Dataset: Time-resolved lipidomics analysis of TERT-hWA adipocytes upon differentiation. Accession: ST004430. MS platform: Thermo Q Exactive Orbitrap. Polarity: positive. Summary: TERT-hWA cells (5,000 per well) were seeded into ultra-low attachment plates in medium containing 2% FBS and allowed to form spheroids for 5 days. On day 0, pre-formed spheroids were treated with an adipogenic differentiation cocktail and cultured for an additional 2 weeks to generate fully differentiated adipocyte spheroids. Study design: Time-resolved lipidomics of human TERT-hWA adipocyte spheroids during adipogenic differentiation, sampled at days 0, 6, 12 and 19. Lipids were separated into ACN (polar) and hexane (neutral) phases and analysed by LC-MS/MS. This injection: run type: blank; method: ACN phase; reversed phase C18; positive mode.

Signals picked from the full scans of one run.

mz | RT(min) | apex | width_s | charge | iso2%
327.1782 | 6.90 | 2.9e4 | 35 | - | -
283.1906 | 6.90 | 2.8e4 | 27 | - | -
516.4269 | 6.94 | 1.3e5 | 29 | - | -
338.3206 | 6.94 | 8.4e4 | 11 | - | -
320.2438 | 6.94 | 2.7e4 | 21 | - | -
360.8509 | 6.99 | 6.3e4 | 496 | - | -
375.0670 | 6.99 | 4.2e4 | 289 | - | -
496.3403 | 6.99 | 4.1e4 | 19 | - | -
620.7764 | 6.99 | 4.1e4 | 458 | - | -
328.2486 | 6.99 | 2.8e4 | 19 | - | -
464.4316 | 7.03 | 8.1e4 | 21 | - | -
517.4303 | 7.08 | 4.6e4 | 24 | - | -
352.2336 | 7.08 | 4.4e4 | 597 | - | -
259.2058 | 7.08 | 3.3e4 | 51 | - | -
366.2643 | 7.08 | 3.0e4 | 21 | - | -
467.3141 | 7.12 | 1.2e5 | 26 | 1 | -
390.2494 | 7.12 | 4.4e4 | 378 | - | -
496.8271 | 7.12 | 3.9e4 | 118 | - | -
759.5026 | 7.12 | 3.7e4 | 19 | - | -
404.2648 | 7.12 | 3.5e4 | 82 | - | -
330.1705 | 7.12 | 3.1e4 | 21 | - | -
271.2271 | 7.12 | 3.1e4 | 27 | - | -
294.8660 | 7.12 | 2.9e4 | 24 | - | -
490.3896 | 7.16 | 1.3e5 | 29 | - | -
445.3319 | 7.16 | 1.3e5 | 29 | 1 | -
804.2648 | 7.16 | 1.1e5 | 13 | 1 | -
420.4054 | 7.16 | 7.6e4 | 42 | - | -
371.1013 | 7.16 | 4.9e4 | 34 | - | -
360.2383 | 7.16 | 3.8e4 | 389 | - | -
299.2585 | 7.16 | 3.6e4 | 161 | - | -
631.8087 | 7.21 | 3.1e4 | 21 | - | -
359.8590 | 7.21 | 2.9e4 | 58 | - | -
1159.6860 | 7.30 | 1.2e5 | 11 | 1 | -
1138.7567 | 7.30 | 8.4e4 | 13 | - | -
564.3675 | 7.30 | 6.9e4 | 19 | - | -
385.1841 | 7.30 | 3.0e4 | 104 | - | -
534.4164 | 7.34 | 7.2e4 | 35 | - | -
901.6528 | 7.34 | 6.3e4 | 19 | - | -
448.4005 | 7.34 | 5.8e4 | 40 | - | -
702.5369 | 7.34 | 3.9e4 | 46 | - | -
258.1705 | 7.34 | 3.8e4 | 214 | - | -
406.2445 | 7.34 | 3.7e4 | 267 | - | -
320.2436 | 7.34 | 3.2e4 | 59 | - | -
447.3801 | 7.39 | 1.3e5 | 38 | - | -
492.4430 | 7.39 | 9.6e4 | 35 | - | -
447.3735 | 7.39 | 9.6e4 | 21 | - | -
492.4353 | 7.39 | 7.4e4 | 16 | - | -
887.6387 | 7.39 | 5.0e4 | 40 | - | -
580.4588 | 7.39 | 4.7e4 | 35 | - | -
839.6385 | 7.39 | 4.4e4 | 30 | - | -
306.1916 | 7.39 | 4.1e4 | 418 | - | -
310.2231 | 7.39 | 4.0e4 | 297 | - | -
421.8894 | 7.39 | 4.0e4 | 88 | - | -
368.8721 | 7.39 | 3.6e4 | 198 | - | -
252.1812 | 7.39 | 3.5e4 | 32 | - | -
385.8733 | 7.39 | 3.1e4 | 40 | - | -
289.1800 | 7.43 | 7.7e4 | 40 | - | -
747.4820 | 7.43 | 5.1e4 | 32 | - | -
278.2692 | 7.43 | 3.5e4 | 24 | - | -
470.3670 | 7.43 | 3.0e4 | 22 | - | -
492.3680 | 7.48 | 1.1e5 | 40 | 1 | -
492.3764 | 7.48 | 9.0e4 | 30 | - | -
349.2377 | 7.48 | 6.1e4 | 30 | - | -
376.3789 | 7.48 | 5.9e4 | 43 | - | -
537.3181 | 7.48 | 5.8e4 | 32 | - | -
781.4662 | 7.48 | 4.7e4 | 32 | - | -
505.4006 | 7.48 | 4.7e4 | 19 | - | -
529.3874 | 7.48 | 3.6e4 | 16 | - | -
290.1601 | 7.48 | 3.0e4 | 48 | - | -
273.1390 | 7.48 | 2.7e4 | 14 | - | -
447.3059 | 7.52 | 5.3e4 | 30 | - | -
541.4512 | 7.52 | 4.3e4 | 40 | - | -
964.7860 | 7.52 | 3.9e4 | 14 | - | -
834.7666 | 7.52 | 3.4e4 | 134 | - | -
319.2848 | 7.52 | 3.1e4 | 83 | - | -
504.8597 | 7.61 | 1.2e5 | 672 | - | -
336.2022 | 7.61 | 4.1e4 | 206 | - | -
317.8858 | 7.61 | 3.5e4 | 59 | - | -
330.2640 | 7.61 | 3.3e4 | 65 | - | -
486.7976 | 7.61 | 3.1e4 | 19 | - | -
472.4382 | 7.66 | 1.0e5 | 24 | - | -
444.4056 | 7.66 | 9.1e4 | 22 | - | -
359.2543 | 7.66 | 5.7e4 | 488 | - | -
708.8206 | 7.66 | 5.4e4 | 529 | - | -
427.3794 | 7.66 | 4.8e4 | 22 | - | -
557.4454 | 7.66 | 3.8e4 | 24 | - | -
742.7631 | 7.66 | 3.5e4 | 252 | - | -
688.7639 | 7.70 | 3.4e4 | 40 | - | -
381.3412 | 7.70 | 3.2e4 | 24 | - | -
572.8477 | 7.75 | 8.9e4 | 607 | - | -
469.3647 | 7.75 | 8.1e4 | 19 | - | -
393.2881 | 7.75 | 6.4e4 | 78 | - | -
893.6858 | 7.75 | 6.2e4 | 27 | - | -
340.9310 | 7.75 | 3.6e4 | 131 | - | -
316.1758 | 7.75 | 3.2e4 | 78 | - | -
630.8056 | 7.79 | 6.7e4 | 688 | - | -
562.4842 | 7.84 | 6.4e4 | 32 | - | -
418.8104 | 7.84 | 3.3e4 | 129 | - | -
501.3184 | 7.84 | 3.1e4 | 19 | - | -
385.8736 | 7.84 | 2.9e4 | 56 | - | -
463.3197 | 7.88 | 7.9e4 | 43 | - | -
873.6231 | 7.93 | 5.8e4 | 30 | 1 | -
943.7009 | 7.93 | 4.5e4 | 14 | - | -
740.7663 | 7.93 | 3.5e4 | 179 | - | -
404.2651 | 7.93 | 3.2e4 | 110 | - | -
431.2385 | 7.97 | 3.0e4 | 29 | - | -
283.1757 | 7.97 | 2.6e4 | 19 | - | -
448.4368 | 8.02 | 7.1e4 | 22 | - | -
428.8392 | 8.06 | 4.3e4 | 177 | - | -
702.5377 | 8.06 | 3.3e4 | 29 | - | -
259.2057 | 8.06 | 3.2e4 | 75 | - | -
582.8634 | 8.06 | 2.6e4 | 19 | - | -
756.7511 | 8.11 | 2.9e4 | 51 | - | -
592.5524 | 8.15 | 4.7e4 | 11 | - | -
276.1810 | 8.15 | 3.4e4 | 43 | - | -
307.8572 | 8.15 | 2.8e4 | 67 | - | -
878.2838 | 8.20 | 7.9e4 | 11 | - | -
317.1364 | 8.20 | 2.9e4 | 16 | - | -
677.4339 | 8.24 | 9.8e4 | 11 | - | -
537.3566 | 8.24 | 9.0e4 | 21 | - | -
699.4160 | 8.24 | 7.6e4 | 11 | - | -
393.3396 | 8.28 | 1.0e5 | 24 | - | -
445.3354 | 8.33 | 5.1e4 | 19 | - | -
462.1474 | 8.33 | 4.8e4 | 169 | - | -
513.3364 | 8.33 | 4.4e4 | 24 | - | -
483.2920 | 8.33 | 4.2e4 | 13 | - | -
332.2438 | 8.33 | 3.1e4 | 32 | - | -
283.1906 | 8.37 | 3.3e4 | 75 | - | -
330.3008 | 8.37 | 2.9e4 | 35 | - | -
271.0332 | 8.42 | 6.7e4 | 196 | - | -
371.1018 | 8.42 | 3.5e4 | 19 | - | -
326.2543 | 8.42 | 3.2e4 | 94 | - | -
392.2658 | 8.42 | 2.8e4 | 48 | - | -
255.1212 | 8.46 | 3.1e4 | 29 | - | -
486.7983 | 8.46 | 2.9e4 | 72 | - | -
330.2643 | 8.51 | 3.3e4 | 56 | - | -
294.2644 | 8.51 | 3.3e4 | 48 | - | -
367.1736 | 8.51 | 3.2e4 | 37 | - | -
724.5079 | 8.55 | 1.0e5 | 16 | 1 | -
576.4668 | 8.55 | 9.8e4 | 13 | - | -
679.4501 | 8.55 | 5.6e4 | 13 | - | -
701.4322 | 8.55 | 3.7e4 | 11 | - | -
271.2272 | 8.55 | 2.9e4 | 19 | - | -
279.1802 | 8.55 | 2.7e4 | 24 | - | -
569.3859 | 8.59 | 7.9e4 | 13 | - | -
696.4764 | 8.59 | 4.8e4 | 11 | - | -
489.8768 | 8.59 | 3.5e4 | 96 | - | -
548.5260 | 8.64 | 6.7e4 | 19 | - | -
730.5398 | 8.64 | 4.0e4 | 19 | - | -
297.1315 | 8.64 | 2.8e4 | 62 | - | -
328.2486 | 8.68 | 2.7e4 | 32 | - | -
394.4050 | 8.73 | 9.5e4 | 11 | - | -
340.3581 | 8.73 | 4.3e4 | 16 | - | -
404.4106 | 8.77 | 5.4e4 | 27 | - | -
582.8635 | 8.77 | 3.2e4 | 48 | - | -
767.7840 | 8.77 | 2.5e4 | 24 | - | -
258.2069 | 8.82 | 4.7e4 | 289 | - | -
327.3820 | 8.82 | 3.7e4 | 166 | - | -
481.4739 | 8.86 | 5.5e4 | 22 | - | -
489.3948 | 8.86 | 5.0e4 | 35 | - | -
810.7502 | 8.86 | 2.8e4 | 19 | - | -
344.2074 | 8.86 | 2.8e4 | 51 | - | -
974.8164 | 8.86 | 2.6e4 | 21 | - | -
366.2644 | 8.86 | 2.6e4 | 49 | - | -
603.4060 | 8.90 | 9.5e4 | 13 | - | -
648.4637 | 8.90 | 6.8e4 | 11 | - | -
625.3875 | 8.90 | 6.7e4 | 13 | - | -
534.4533 | 8.90 | 4.4e4 | 27 | - | -
310.9133 | 8.90 | 3.8e4 | 273 | - | -
631.8098 | 8.90 | 3.8e4 | 187 | - | -
888.7677 | 8.90 | 3.7e4 | 48 | - | -
281.1654 | 8.90 | 2.7e4 | 19 | - | -
497.2588 | 8.90 | 2.5e4 | 40 | - | -
300.1810 | 8.95 | 5.2e4 | 418 | - | -
563.8223 | 8.95 | 3.8e4 | 281 | - | -
702.5376 | 8.95 | 3.5e4 | 43 | - | -
526.5322 | 8.95 | 2.7e4 | 13 | - | -
511.3773 | 9.00 | 5.3e4 | 27 | - | -
302.2331 | 9.00 | 3.2e4 | 158 | - | -
271.2272 | 9.00 | 2.7e4 | 19 | - | -
499.2898 | 9.04 | 5.3e4 | 16 | - | -
541.4514 | 9.04 | 3.3e4 | 102 | - | -
845.8006 | 9.09 | 2.7e4 | 35 | - | -
323.1909 | 9.09 | 2.6e4 | 25 | - | -
385.8736 | 9.13 | 2.8e4 | 27 | - | -
293.1363 | 9.13 | 2.6e4 | 11 | - | -
476.9063 | 9.17 | 3.2e4 | 142 | - | -
607.3923 | 9.27 | 1.1e5 | 14 | - | -
624.4189 | 9.27 | 9.7e4 | 14 | - | -
629.3732 | 9.27 | 8.9e4 | 16 | - | -
504.4996 | 9.27 | 6.9e4 | 19 | - | -
271.1537 | 9.31 | 2.9e4 | 40 | - | -
586.4387 | 9.36 | 1.3e5 | 14 | - | -
631.4975 | 9.36 | 1.0e5 | 11 | - | -
336.2386 | 9.36 | 3.4e4 | 278 | - | -
322.2956 | 9.36 | 3.0e4 | 158 | - | -
414.3133 | 9.36 | 2.8e4 | 27 | - | -
364.3064 | 9.36 | 2.5e4 | 35 | - | -
479.3948 | 9.40 | 3.4e4 | 54 | - | -
324.2752 | 9.40 | 3.1e4 | 35 | - | -
330.1704 | 9.40 | 2.7e4 | 62 | - | -
330.1915 | 9.40 | 2.6e4 | 19 | - | -
536.8793 | 9.40 | 2.6e4 | 27 | - | -
760.2019 | 9.45 | 1.2e5 | 16 | - | -
761.2028 | 9.45 | 9.0e4 | 13 | 1 | -
525.3930 | 9.45 | 4.2e4 | 40 | - | -
359.8594 | 9.45 | 3.6e4 | 88 | - | -
283.1757 | 9.45 | 3.3e4 | 83 | - | -
688.7641 | 9.45 | 3.3e4 | 65 | - | -
383.2221 | 9.49 | 1.3e5 | 13 | - | -
592.4584 | 9.49 | 1.3e5 | 11 | - | -
757.4453 | 9.49 | 1.0e5 | 11 | - | -
572.4892 | 9.49 | 8.3e4 | 16 | - | -
565.3879 | 9.49 | 5.5e4 | 13 | - | -
666.6046 | 9.49 | 4.6e4 | 16 | - | -
548.4689 | 9.49 | 3.5e4 | 27 | - | -
480.1589 | 9.49 | 3.3e4 | 86 | - | -
672.5268 | 9.49 | 3.0e4 | 96 | - | -
640.5888 | 9.54 | 5.6e4 | 27 | - | -
372.8824 | 9.54 | 3.1e4 | 35 | - | -
298.3474 | 9.54 | 2.7e4 | 19 | - | -
385.1543 | 9.58 | 4.0e4 | 145 | - | -
503.4105 | 9.58 | 3.7e4 | 32 | - | -
308.2074 | 9.58 | 3.3e4 | 78 | - | -
460.3067 | 9.58 | 3.3e4 | 24 | - | -
489.8771 | 9.58 | 3.0e4 | 32 | - | -
355.2816 | 9.58 | 2.8e4 | 27 | - | -
337.2352 | 9.62 | 4.2e4 | 174 | - | -
555.1776 | 9.62 | 2.6e4 | 35 | - | -
329.1576 | 9.67 | 5.8e4 | 294 | - | -
317.1363 | 9.67 | 3.5e4 | 126 | - | -
381.3416 | 9.67 | 3.0e4 | 80 | - | -
299.1471 | 9.71 | 5.2e4 | 359 | - | -
352.1033 | 9.71 | 4.4e4 | 169 | - | -
282.8352 | 9.76 | 2.8e4 | 59 | - | -
557.8643 | 9.76 | 2.5e4 | 24 | - | -
265.1428 | 9.80 | 3.1e4 | 152 | - | -
350.8227 | 9.85 | 3.1e4 | 67 | - | -
259.2058 | 9.85 | 2.9e4 | 40 | - | -
409.2725 | 9.89 | 4.1e4 | 188 | - | -
317.8860 | 9.89 | 2.9e4 | 42 | - | -
332.2435 | 9.89 | 2.7e4 | 32 | - | -
526.8504 | 9.89 | 2.4e4 | 16 | - | -
404.2653 | 9.93 | 3.5e4 | 64 | - | -
281.1654 | 9.93 | 3.3e4 | 94 | - | -
261.1102 | 9.98 | 6.6e4 | 349 | - | -
327.1420 | 9.98 | 6.3e4 | 257 | - | -
369.1893 | 9.98 | 4.6e4 | 169 | - | -
738.6484 | 9.98 | 4.3e4 | 19 | - | -
297.1313 | 9.98 | 3.3e4 | 61 | - | -
693.8375 | 9.98 | 3.1e4 | 27 | - | -
392.3741 | 9.98 | 2.9e4 | 56 | - | -
562.4844 | 10.02 | 1.2e5 | 40 | 1 | -
518.4296 | 10.02 | 6.4e4 | 35 | - | -
299.2586 | 10.02 | 3.3e4 | 64 | - | -
271.2273 | 10.02 | 3.0e4 | 37 | - | -
418.8106 | 10.02 | 2.7e4 | 16 | - | -
285.1313 | 10.07 | 5.5e4 | 289 | - | -
460.4733 | 10.07 | 5.1e4 | 21 | - | -
555.3823 | 10.07 | 4.7e4 | 32 | - | -
431.2388 | 10.07 | 3.8e4 | 131 | - | -
758.5706 | 10.07 | 3.5e4 | 16 | - | -
348.2025 | 10.07 | 2.9e4 | 32 | - | -
326.2690 | 10.11 | 3.1e4 | 80 | - | -
252.1812 | 10.11 | 3.0e4 | 43 | - | -
257.1000 | 10.11 | 2.9e4 | 136 | - | -
692.4817 | 10.16 | 1.1e5 | 11 | 1 | -
647.4237 | 10.16 | 6.9e4 | 24 | 1 | -
255.1211 | 10.16 | 3.0e4 | 75 | - | -
482.2882 | 10.16 | 2.8e4 | 37 | - | -
292.2123 | 10.16 | 2.8e4 | 27 | - | -
385.8737 | 10.16 | 2.5e4 | 42 | - | -
269.0747 | 10.20 | 5.5e4 | 523 | - | -
311.1845 | 10.20 | 3.5e4 | 102 | - | -
283.1157 | 10.20 | 3.2e4 | 128 | - | -
479.3948 | 10.20 | 3.1e4 | 48 | - | -
293.1366 | 10.20 | 2.7e4 | 24 | - | -
414.3131 | 10.24 | 3.4e4 | 43 | - | -
332.9996 | 10.24 | 3.1e4 | 43 | - | -
341.1946 | 10.24 | 2.8e4 | 27 | - | -
319.2848 | 10.24 | 2.7e4 | 24 | - | -
312.3265 | 10.24 | 2.6e4 | 21 | - | -
350.9876 | 10.29 | 5.9e4 | 249 | - | -
295.1521 | 10.29 | 4.8e4 | 292 | - | -
281.1365 | 10.29 | 3.3e4 | 160 | - | -
439.8727 | 10.29 | 3.0e4 | 27 | - | -
297.1686 | 10.29 | 3.0e4 | 64 | - | -
366.2642 | 10.29 | 2.8e4 | 24 | - | -
269.1365 | 10.33 | 7.8e4 | 177 | - | -
385.1845 | 10.33 | 4.1e4 | 155 | - | -
309.2840 | 10.33 | 3.5e4 | 136 | - | -
397.1842 | 10.33 | 3.4e4 | 27 | - | -
273.1390 | 10.33 | 3.3e4 | 21 | - | -
330.2642 | 10.33 | 2.9e4 | 56 | - | -
374.2542 | 10.33 | 2.6e4 | 21 | - | -
341.1577 | 10.38 | 5.5e4 | 196 | - | -
808.7534 | 10.38 | 2.8e4 | 16 | - | -
335.1751 | 10.38 | 2.8e4 | 21 | - | -
283.1525 | 10.42 | 5.0e4 | 225 | - | -
367.1736 | 10.42 | 3.5e4 | 83 | - | -
569.3985 | 10.47 | 8.3e4 | 32 | 1 | -
562.5417 | 10.47 | 4.4e4 | 19 | - | -
544.8938 | 10.47 | 2.8e4 | 21 | - | -
278.1316 | 10.47 | 2.8e4 | 21 | - | -
325.1628 | 10.51 | 4.4e4 | 188 | - | -
378.2128 | 10.51 | 4.3e4 | 300 | - | -
278.2695 | 10.51 | 3.7e4 | 179 | - | -
490.4267 | 10.55 | 9.1e4 | 16 | - | -
518.4581 | 10.55 | 7.2e4 | 16 | - | -
348.9907 | 10.55 | 6.3e4 | 160 | - | -
313.1624 | 10.55 | 5.6e4 | 357 | - | -
385.2356 | 10.55 | 4.7e4 | 190 | - | -
377.3271 | 10.55 | 3.6e4 | 150 | - | -
309.1679 | 10.55 | 3.2e4 | 118 | - | -
497.3980 | 10.60 | 1.0e5 | 13 | 1 | -
834.2208 | 10.60 | 8.4e4 | 11 | - | -
492.4425 | 10.60 | 6.1e4 | 19 | - | -
267.1208 | 10.60 | 5.9e4 | 228 | - | -
267.1584 | 10.60 | 4.7e4 | 365 | - | -
339.1420 | 10.60 | 4.4e4 | 190 | - | -
399.1787 | 10.60 | 4.3e4 | 190 | - | -
381.1891 | 10.60 | 3.5e4 | 131 | - | -
309.1315 | 10.60 | 3.5e4 | 147 | - | -
355.2813 | 10.60 | 3.4e4 | 32 | - | -
383.1692 | 10.60 | 3.4e4 | 51 | - | -
427.2463 | 10.60 | 3.3e4 | 45 | - | -
343.1734 | 10.60 | 3.3e4 | 115 | - | -
317.1155 | 10.65 | 1.1e5 | 177 | - | -
349.0606 | 10.65 | 5.5e4 | 185 | - | -
391.1079 | 10.65 | 5.5e4 | 270 | - | -
265.1802 | 10.65 | 3.5e4 | 123 | - | -
777.8133 | 10.69 | 3.7e4 | 185 | - | -
319.2245 | 10.69 | 3.5e4 | 123 | - | -
835.5245 | 10.78 | 9.8e4 | 19 | - | -
819.5303 | 10.78 | 6.4e4 | 19 | - | -
846.5061 | 10.78 | 6.1e4 | 16 | - | -
1070.7541 | 10.78 | 6.0e4 | 13 | - | -
399.3085 | 10.78 | 4.5e4 | 13 | - | -
672.5255 | 10.78 | 3.8e4 | 43 | - | -
688.5198 | 10.78 | 3.2e4 | 30 | - | -
743.3920 | 10.83 | 1.4e5 | 11 | - | -
777.5687 | 10.83 | 1.2e5 | 16 | - | -
834.7660 | 10.83 | 6.2e4 | 163 | - | -
259.2058 | 10.83 | 6.0e4 | 24 | - | -
326.2542 | 10.83 | 4.1e4 | 126 | - | -
957.3842 | 10.87 | 1.1e5 | 11 | - | -
393.2889 | 10.87 | 9.3e4 | 16 | - | -
997.5711 | 10.87 | 8.3e4 | 19 | 1 | -
963.5880 | 10.87 | 8.2e4 | 19 | 1 | -
707.4924 | 10.87 | 7.2e4 | 13 | - | -
580.4947 | 10.87 | 6.6e4 | 16 | - | -
601.4724 | 10.87 | 4.9e4 | 41 | - | -
495.8344 | 10.87 | 4.8e4 | 407 | - | -
422.3849 | 10.87 | 3.6e4 | 94 | - | -
315.1784 | 10.87 | 3.5e4 | 32 | - | -
284.9935 | 10.87 | 3.4e4 | 35 | - | -
489.3947 | 10.91 | 6.4e4 | 11 | - | -
625.8497 | 10.91 | 5.1e4 | 73 | - | -
427.8472 | 10.91 | 4.9e4 | 624 | - | -
317.8857 | 10.91 | 2.9e4 | 16 | - | -
670.1512 | 10.96 | 7.1e4 | 14 | - | -
776.8071 | 10.96 | 4.5e4 | 377 | - | -
260.1940 | 10.96 | 3.6e4 | 35 | - | -
640.8347 | 11.00 | 7.7e4 | 588 | - | -
668.6206 | 11.00 | 6.3e4 | 27 | - | -
608.5265 | 11.00 | 5.1e4 | 21 | - | -
563.8218 | 11.00 | 4.4e4 | 59 | - | -
348.8255 | 11.00 | 4.0e4 | 56 | - | -
292.8638 | 11.00 | 3.9e4 | 120 | - | -
322.2955 | 11.00 | 3.2e4 | 69 | - | -
381.3412 | 11.00 | 3.2e4 | 48 | - | -
253.2163 | 11.09 | 3.5e4 | 169 | - | -
286.2744 | 11.09 | 3.3e4 | 38 | - | -
330.1704 | 11.09 | 2.9e4 | 32 | - | -
417.3778 | 11.14 | 5.3e4 | 198 | - | -
698.7924 | 11.14 | 5.2e4 | 171 | - | -
766.7792 | 11.19 | 4.5e4 | 517 | - | -
360.8509 | 11.19 | 4.3e4 | 64 | - | -
576.5572 | 11.23 | 4.8e4 | 16 | - | -
312.2302 | 11.23 | 3.7e4 | 43 | - | -
316.2485 | 11.23 | 3.0e4 | 35 | - | -
330.1914 | 11.23 | 2.8e4 | 35 | - | -
560.4715 | 11.27 | 1.0e5 | 16 | - | -
518.5154 | 11.27 | 7.3e4 | 16 | - | -
553.3700 | 11.27 | 5.7e4 | 11 | - | -
786.6010 | 11.27 | 4.0e4 | 16 | - | -
699.7963 | 11.27 | 3.0e4 | 22 | - | -
585.4496 | 11.32 | 7.0e4 | 59 | 1 | -
336.2384 | 11.32 | 3.7e4 | 117 | - | -
283.1904 | 11.32 | 3.6e4 | 86 | - | -
404.2650 | 11.32 | 3.1e4 | 32 | - | -
297.1313 | 11.41 | 3.5e4 | 32 | - | -
672.5262 | 11.41 | 3.3e4 | 24 | - | -
760.5853 | 11.45 | 1.2e5 | 37 | 1 | -
326.2689 | 11.45 | 2.8e4 | 21 | - | -
740.7661 | 11.50 | 3.6e4 | 40 | - | -
348.2385 | 11.50 | 2.9e4 | 21 | - | -
513.3718 | 11.54 | 5.7e4 | 120 | - | -
462.1473 | 11.54 | 5.6e4 | 171 | - | -
346.0323 | 11.54 | 2.9e4 | 29 | - | -
